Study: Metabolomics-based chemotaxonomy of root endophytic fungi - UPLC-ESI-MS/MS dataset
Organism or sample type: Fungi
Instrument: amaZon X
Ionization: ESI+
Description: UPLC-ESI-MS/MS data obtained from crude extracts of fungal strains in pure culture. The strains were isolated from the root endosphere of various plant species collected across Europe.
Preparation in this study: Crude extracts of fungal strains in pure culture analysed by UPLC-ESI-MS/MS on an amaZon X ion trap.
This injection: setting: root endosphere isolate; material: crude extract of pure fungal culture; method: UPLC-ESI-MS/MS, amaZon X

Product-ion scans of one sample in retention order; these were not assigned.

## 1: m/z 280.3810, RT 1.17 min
strong (>30%): 180.0510
medium (5-30%): 182.0470 153.0493 148.0280 252.1115
weak (<5%): 261.1269 248.0477 120.0279 249.0876 238.0868 163.9945 230.1056 262.0438 150.0396 181.0182 154.0135

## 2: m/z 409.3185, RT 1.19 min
strong (>30%): 391.1516
medium (5-30%): 302.0481 373.1707 392.1617 283.1317 292.1233 274.0541 318.9783
weak (<5%): 390.1161 374.1380 303.1227 320.9870 190.0610 268.9593 162.0398 304.0429 347.9843

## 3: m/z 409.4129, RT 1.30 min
strong (>30%): 391.1453 373.1381
medium (5-30%): 302.0469 392.1555 283.1183 190.0589 374.1120 321.0863
weak (<5%): 292.0556 274.0612 319.0275 302.9679 390.1579 379.0044 162.0697 268.9883

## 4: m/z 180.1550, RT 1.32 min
strong (>30%): 159.9536 120.0052 148.0579 151.9583 118.0219 153.0511
medium (5-30%): 156.9905 165.9474 163.1469 176.8036 156.0182 133.0190 150.0222 122.9281

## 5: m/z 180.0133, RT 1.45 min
strong (>30%): 159.9214 152.9686
medium (5-30%): 120.0415 161.0035 172.9905 163.0871 148.0402 118.1158 152.1467 178.0591 138.1787 171.2101

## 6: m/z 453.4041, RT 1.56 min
strong (>30%): 435.1270 363.1727 345.1885 391.1333 274.0868 434.1047
medium (5-30%): 409.1439 436.0597 381.1451 373.1546 364.1897 302.0158 338.1302 346.1265 292.0713 417.1173 437.0576 392.1797 430.4718 434.8228 264.1762 415.6813

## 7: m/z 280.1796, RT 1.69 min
strong (>30%): 179.9986
medium (5-30%): 182.0596 260.0780 153.0351 261.0634
weak (<5%): 252.0731 278.0738 148.0380 262.1019 248.1044 180.9612 149.0490 230.0398 263.1758 162.0338

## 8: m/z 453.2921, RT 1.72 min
strong (>30%): 435.1291 363.1870 345.1547 274.0830 302.0488 434.1926 391.1602
medium (5-30%): 381.1986 346.0893 373.1264 409.2184 436.1554 364.1605 292.0767 417.0950 416.0927 433.1953 392.1509 275.1091 339.1012 430.8653 410.1985

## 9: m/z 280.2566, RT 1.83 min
strong (>30%): 180.0227
medium (5-30%): 153.0494 182.0101 148.0328
weak (<5%): 249.0798 248.1103 262.0256 120.0507 230.0442 259.9976 154.0639 234.0735 252.0818 261.0781 181.0695 149.0383

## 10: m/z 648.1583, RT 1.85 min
strong (>30%): 391.9477
medium (5-30%): 392.9682 361.8975 334.9859 364.9963 520.0144 333.9696 521.0194 630.0526 332.9009 610.9609 389.9584 412.9988 351.1076 489.0966 602.0045 441.0953 451.9928 283.8996 350.1103 629.0829
weak (<5%): 537.4247

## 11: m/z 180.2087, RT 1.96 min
strong (>30%): 159.8839 119.9883 153.0296
medium (5-30%): 151.9904 138.0534 150.1077 147.9280 155.9593 160.9468

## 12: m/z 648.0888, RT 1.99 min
strong (>30%): 391.9568
medium (5-30%): 392.9445 334.9233 364.9573 519.9980 629.1516 350.0623 389.8845 362.9158 333.9302 332.9684 630.0124 361.9079 588.0497 393.9101 628.4582 518.0538 624.1082 617.2618 602.9121 280.0450 471.0034

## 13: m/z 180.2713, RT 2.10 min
strong (>30%): 153.0444 160.9736 159.8276 158.9130 119.9394 136.9281
medium (5-30%): 160.0849 108.1158 166.0220 164.0840 136.1780

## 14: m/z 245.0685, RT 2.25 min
strong (>30%): 120.0464 217.0337 227.0415 181.0202
medium (5-30%): 203.1240 200.0591 215.0579 226.1705 225.0704 215.9829 130.0493 135.1447 228.9851 178.0843 197.0339 224.7538 201.0530 184.9050 229.7823 170.0531 199.1150 243.0108

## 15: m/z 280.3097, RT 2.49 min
strong (>30%): 180.0231
medium (5-30%): 153.0648 182.0244
weak (<5%): 147.9849 252.0694 120.0599 248.1024 249.0943 154.0453 230.0207 181.0658 150.0801 261.1783 231.0642 149.0279 262.0624

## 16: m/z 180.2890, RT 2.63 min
strong (>30%): 120.0943 153.0823 159.9331 147.9008 152.8986 170.9591 131.9282 121.1156 153.8660 161.9882
medium (5-30%): 160.9839 160.0886 158.8726 134.0841 159.0835

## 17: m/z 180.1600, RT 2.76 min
strong (>30%): 152.9538 159.8813 159.0000 161.9875 120.0496
medium (5-30%): 165.1157 167.0219 166.0217 106.0527 155.9267

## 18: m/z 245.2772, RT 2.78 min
strong (>30%): 217.0665 120.0448 226.1147 225.0614 197.0821
medium (5-30%): 227.0150 211.0118 219.8671 203.0845 201.0534 220.8932 185.2270 135.0115 228.0911 152.0843 116.0122 184.0705 197.9771 131.0504 219.0215 163.8156 181.1155

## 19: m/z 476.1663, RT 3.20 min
strong (>30%): 459.0231 440.0378 428.0460 458.0201 411.0197
medium (5-30%): 440.9990 429.0376 460.0160 412.0508 430.0769 456.9759 445.9887
weak (<5%): 448.0185 447.3112 447.0015 448.9776 313.1122 456.1252 459.5126 439.0452 446.7944 400.0961

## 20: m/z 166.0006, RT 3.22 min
strong (>30%): 145.9914 145.8328 136.0878
medium (5-30%): 135.8644 117.8839 122.0833

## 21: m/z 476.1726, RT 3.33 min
strong (>30%): 458.9736 458.0421 457.0820 440.0000 460.0007
medium (5-30%): 412.0623 428.0204 430.9906 416.0160 410.9769 441.0188 417.1382 429.0201 446.9903 446.0428 415.0088 448.8419 450.8416 298.1277 432.9356 414.1294 412.9912

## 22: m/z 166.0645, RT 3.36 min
strong (>30%): 157.4597 159.9594 146.1781

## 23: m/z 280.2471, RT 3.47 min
strong (>30%): 180.0128
medium (5-30%): 261.0260 182.0430 248.0447 260.1201 153.0209 262.0548 252.0582 249.0744
weak (<5%): 230.0657 120.1053 149.9885 243.1605 263.0978 217.9831 265.0224 164.0174 165.0495 153.9944 126.1021 162.0213 150.9945

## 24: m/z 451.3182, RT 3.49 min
strong (>30%): 433.1886
medium (5-30%): 434.1541 316.1112 344.0953 334.1235 415.1376
weak (<5%): 362.0494 364.0502 431.9555 408.9715 392.0203 300.1037 317.0409 398.1359 435.0174 391.0609 432.1655 389.9376 345.0957

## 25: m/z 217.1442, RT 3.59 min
strong (>30%): 188.9607 197.0003
medium (5-30%): 173.1156 172.1467 197.8972 159.1452 200.0517 187.1457 161.2081

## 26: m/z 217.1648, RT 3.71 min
strong (>30%): 160.9910 196.9665 198.9621 197.9608 170.1103 197.2427 200.0006 172.1377
medium (5-30%): 188.9697 161.1833 179.9179 189.1825 169.0352 159.0840 172.9897 135.1155 155.0220

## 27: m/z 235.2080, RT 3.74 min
strong (>30%): 216.9791
medium (5-30%): 164.9528 205.0141 193.0097 216.0219
weak (<5%): 188.0630 215.0656 206.0038

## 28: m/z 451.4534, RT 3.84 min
strong (>30%): 433.1610 316.0943 344.0661
medium (5-30%): 334.1514 434.1362 317.0907 306.2297 217.0256 238.0083 415.1559 189.0039 362.0779 432.2150 207.0667 435.1798 302.0457
weak (<5%): 128.1037 292.1744 320.1109 303.0091 190.0321 315.7309

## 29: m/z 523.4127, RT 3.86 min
strong (>30%): 505.1837 506.2107
medium (5-30%): 487.2303 391.1529 504.2186 507.1824 416.1245 488.2097 373.1479 232.1411 388.1511
weak (<5%): 489.2108 214.1266 242.0574 395.0111 464.9819 457.1505 492.0746 418.1844 475.0789 374.1974 406.1540

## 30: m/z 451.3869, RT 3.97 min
strong (>30%): 433.1677 316.0899
medium (5-30%): 434.1119 344.0436 432.1124 415.1661 334.0765 317.0827 419.0262 189.0784 390.0801 435.1340 344.9976 319.9524 407.1068 217.0410 391.0096
weak (<5%): 419.9907 406.1623 218.0483 402.1048 417.9815

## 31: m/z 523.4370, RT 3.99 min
strong (>30%): 505.1670
medium (5-30%): 506.1532 373.1355 487.2095 391.1538 488.1990 232.0441
weak (<5%): 507.1398 504.1093 374.1698 388.1951 416.1897 392.2410 233.0404

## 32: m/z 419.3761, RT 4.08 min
strong (>30%): 401.1279
medium (5-30%): 292.0842 274.0807 402.0971 165.0298 391.1976
weak (<5%): 275.0948 415.9602

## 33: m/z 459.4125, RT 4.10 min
strong (>30%): 314.0460 240.0624
medium (5-30%): 332.0965 209.9921 296.0231 315.0739 254.1099 241.0094 443.0720 440.9688 441.2626
weak (<5%): 303.0409 297.0502 296.2166 319.0843 442.2900 226.9599 229.0217 248.9280 298.1504 429.1467 393.8972

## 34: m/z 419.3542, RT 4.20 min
strong (>30%): 401.1236
medium (5-30%): 292.0719 274.0563 402.1280 391.1402 165.0692
weak (<5%): 275.1144 293.1161 373.0767 256.0745

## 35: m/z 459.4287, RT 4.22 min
strong (>30%): 314.0823
medium (5-30%): 296.0502 240.0106 315.0741 210.0203 270.0255 441.1905 332.0613 168.0352
weak (<5%): 241.0411 297.0784 316.0925 169.0257 442.9257

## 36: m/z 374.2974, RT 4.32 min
strong (>30%): 274.0759 342.0716 242.0338
medium (5-30%): 343.0883 256.0324 275.0742 356.0790 243.0583
weak (<5%): 228.1445 224.9839 357.0285 257.1674

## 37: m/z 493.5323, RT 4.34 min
strong (>30%): 475.1517 358.0717
medium (5-30%): 404.1260 476.2210 359.1100 231.0736 376.0801 249.0310 258.9795 316.0605 477.0941 348.1318 344.0414 388.0397 474.0560 405.2147 387.1460
weak (<5%): 334.1155 432.2375 316.9906 457.1985 459.1852

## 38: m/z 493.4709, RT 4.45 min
strong (>30%): 475.1990 358.1056
medium (5-30%): 404.0747 476.2022 259.0589 231.0856 376.0946 344.0962 316.0776 405.0470 359.0878 433.1456
weak (<5%): 377.0685 348.0858 474.0915 375.7476 345.0806 447.2226 276.8846 249.1072 298.0129 432.1281

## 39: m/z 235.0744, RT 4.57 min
strong (>30%): 217.0323 187.0756 215.0381 215.9553
medium (5-30%): 211.9225 189.0810 187.9888 191.0036 206.0748 205.0462 161.0459 159.0542 202.9776 175.2010 197.1799 135.1156 208.0531 192.9171 223.9211 126.9591 199.0134 170.0219

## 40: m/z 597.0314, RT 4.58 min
strong (>30%): 577.1383 579.1626 578.1459 563.1945 580.1307
medium (5-30%): 465.2006 462.1737 559.2097 447.1763 560.1489 460.1185 184.0657 463.1044 561.1785 442.1565 478.1344 564.1838 488.1379 376.0494 358.0721 549.2156 565.1036

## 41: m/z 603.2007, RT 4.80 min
strong (>30%): 313.0090 585.0580 584.1665 314.0117
medium (5-30%): 356.0607 431.1734 586.1143 559.1572 460.1694 585.2231 573.0990 567.1891 583.1672 587.1088 557.2377 567.9978 363.1438 310.0810 503.0123 458.1633 459.1622 543.1932

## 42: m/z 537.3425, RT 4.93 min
strong (>30%): 465.2291 521.2054 519.1935 477.2381 493.1620
medium (5-30%): 518.0791 447.1958 520.0936 475.1575 358.0425 348.1035 258.9945 494.1069 366.0965 495.4648 503.0681 402.1134 231.0731 495.1484 502.0694 486.1623 377.1239

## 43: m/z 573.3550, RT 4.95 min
strong (>30%): 555.1647 511.1859 529.2001 556.1102 537.1069 530.2214 493.1418 394.1226 554.0148 428.1156
medium (5-30%): 422.1122 538.0585 314.0442 412.0786 554.3236 512.1368 556.9766 557.2310 248.1189 514.1024 494.2724 381.0704

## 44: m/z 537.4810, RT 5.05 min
strong (>30%): 477.2740 459.2604 521.2450 519.1190 360.1511 388.1809
medium (5-30%): 495.2938 520.1836 518.1166 465.1861 186.1324 493.0919 358.1086 214.1131 519.3652 501.1501 503.1189 378.1400 401.1011 228.0709 475.1410 402.0061

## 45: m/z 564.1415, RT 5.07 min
strong (>30%): 500.2253 518.2122 546.2053 536.2358
medium (5-30%): 528.2119 501.2411 547.1815 545.1506 354.2076 326.1845 519.2309 544.1604 254.1254 300.1348 529.1371 537.2445 527.1033 327.1743
weak (<5%): 372.1734 482.2069 419.1766 382.1713

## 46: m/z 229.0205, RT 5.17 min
strong (>30%): 183.0197 167.0083 208.9807
medium (5-30%): 227.0215 181.0131 150.8374 210.0855 169.0174 183.9596 103.0882 204.9597 199.0844 116.1153 148.9594
weak (<5%): 199.8057 145.8966 192.9591 190.9903 211.0399 152.8642

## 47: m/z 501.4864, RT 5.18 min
strong (>30%): 356.0532
medium (5-30%): 357.0740 482.1090 358.0742 484.1427 483.1380 485.0893 296.0323 475.1784 467.1825 274.0676 441.1062 492.0748
weak (<5%): 443.0033 442.1361 355.0638 471.0630 363.9709 316.0219 465.0737 246.0479 404.4526

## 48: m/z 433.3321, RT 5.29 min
strong (>30%): 223.1206 251.0992 195.1170
medium (5-30%): 415.1448 397.1177 416.0958 417.0656 224.0792 252.1920 184.8946 287.1288 196.0782 307.0721
weak (<5%): 390.0722 394.1474 333.9716 414.0974 372.0423 202.9142 403.0909 388.0310 396.1177

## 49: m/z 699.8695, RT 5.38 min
strong (>30%): 681.8105 679.8468 681.1507 680.2242 682.1828 683.2686 663.2139
medium (5-30%): 681.3976 667.0707 682.8178 664.2041 638.1578 647.9639 639.1939 666.2492 662.1025 668.2353 644.9421 637.2217 655.0862 438.0575 646.1594

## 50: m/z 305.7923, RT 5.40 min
strong (>30%): 274.9056 286.0911 258.1308
medium (5-30%): 287.0594 276.9116 259.1146 287.9803 261.0088 240.9660 276.0096 240.0732
weak (<5%): 271.9938 271.0732 242.9924 245.1729 263.0215 277.2354 258.8790 269.1500 235.9853 247.0112 270.1198

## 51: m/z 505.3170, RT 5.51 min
strong (>30%): 295.1441 487.1668
medium (5-30%): 323.1051 267.1398 296.1263 469.1765 268.1755
weak (<5%): 488.1533 341.1772 486.1060 323.9647 324.2269 168.1073 470.2126

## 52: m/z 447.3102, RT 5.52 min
strong (>30%): 237.1080 265.0987
medium (5-30%): 209.1105 429.1925 238.0807 210.0916
weak (<5%): 266.0899 411.1477 428.1376 430.1413 181.1608 412.1985

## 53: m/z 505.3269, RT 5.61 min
strong (>30%): 295.1281 323.1071 267.1488
medium (5-30%): 487.1481 296.1204 324.1329 268.1305 469.1903 488.1577
weak (<5%): 486.1193 239.1215 168.1098 297.1575

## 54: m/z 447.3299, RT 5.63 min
strong (>30%): 237.1226 429.1598
medium (5-30%): 428.1443 209.1957 430.1140 265.1115 334.0596 402.0132 333.0659 385.0777 238.1169 411.1558 415.1261 412.0372 266.1122 430.8884 386.1173 181.0951 431.1018 400.9444 400.1909 416.1711

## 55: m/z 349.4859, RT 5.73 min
strong (>30%): 303.0244 331.0414
medium (5-30%): 304.0413 304.9849 320.9929 288.9858 332.0465 333.0089
weak (<5%): 322.0414 289.9444 306.0353 317.0948 306.9346 330.1862 279.0773 318.9929

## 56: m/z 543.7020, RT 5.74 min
strong (>30%): 398.1024
medium (5-30%): 399.1503 253.0274 525.1510 526.0463 338.0569 527.1041
weak (<5%): 483.1379 524.1017 400.1849 514.6783 352.9698 527.2530 168.0476 525.3669 516.1117 484.2444 348.0218 509.1420 519.1469 278.0455 526.2927

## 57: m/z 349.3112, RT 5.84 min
strong (>30%): 303.0131 331.0297
medium (5-30%): 321.0416 332.0237 330.0903 305.0623 251.0353 303.9370 329.0947 290.0231 304.1322 302.0594 319.9568 279.0532 230.0444 314.0516 289.1758 221.1091
weak (<5%): 232.9631 306.0397 313.1055 209.0180

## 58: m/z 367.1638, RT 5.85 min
strong (>30%): 331.0044 349.0411 321.0118 303.0330
medium (5-30%): 331.9911 350.0579 322.0345 218.9356 304.0479 347.1003 348.0997 275.0209
weak (<5%): 279.0119 319.0792 323.9835 295.1025 351.0059 277.0170 292.9597 323.1348 305.0487 264.9794

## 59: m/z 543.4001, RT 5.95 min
strong (>30%): 398.1163
medium (5-30%): 399.0791 253.0295 338.0989
weak (<5%): 483.1028 168.0070 193.0443 254.0310

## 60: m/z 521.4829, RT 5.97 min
strong (>30%): 503.1616
medium (5-30%): 504.1465 358.0970 443.1394
weak (<5%): 359.0957 444.1673 376.1267 475.2323

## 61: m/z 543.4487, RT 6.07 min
strong (>30%): 398.0941
medium (5-30%): 399.1056 253.0627 525.1067 338.0913 524.1642 414.9478 526.1782 483.1028
weak (<5%): 527.1492 507.1205 501.1212 484.1432 506.0588 314.0324 168.0336 508.1606 511.9524 400.0786 352.0384 363.1664 193.0262

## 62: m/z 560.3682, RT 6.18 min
strong (>30%): 542.1618 223.1084 524.2015
medium (5-30%): 195.1186 543.1572 251.0902 525.2156 224.0901 541.1632
weak (<5%): 196.1661 251.7627 367.0957 415.0586 526.1062 269.0966 496.2256 252.0593

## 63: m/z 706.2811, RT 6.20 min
strong (>30%): 687.1964 686.2575 688.2379 689.2477 560.3400
medium (5-30%): 670.2188 669.1599 671.1714 675.1074 668.2459 660.1792 663.2513 561.3077 644.1946 661.2423 674.1249 643.2020 645.0291 642.0573 542.2026 570.1014 398.3137
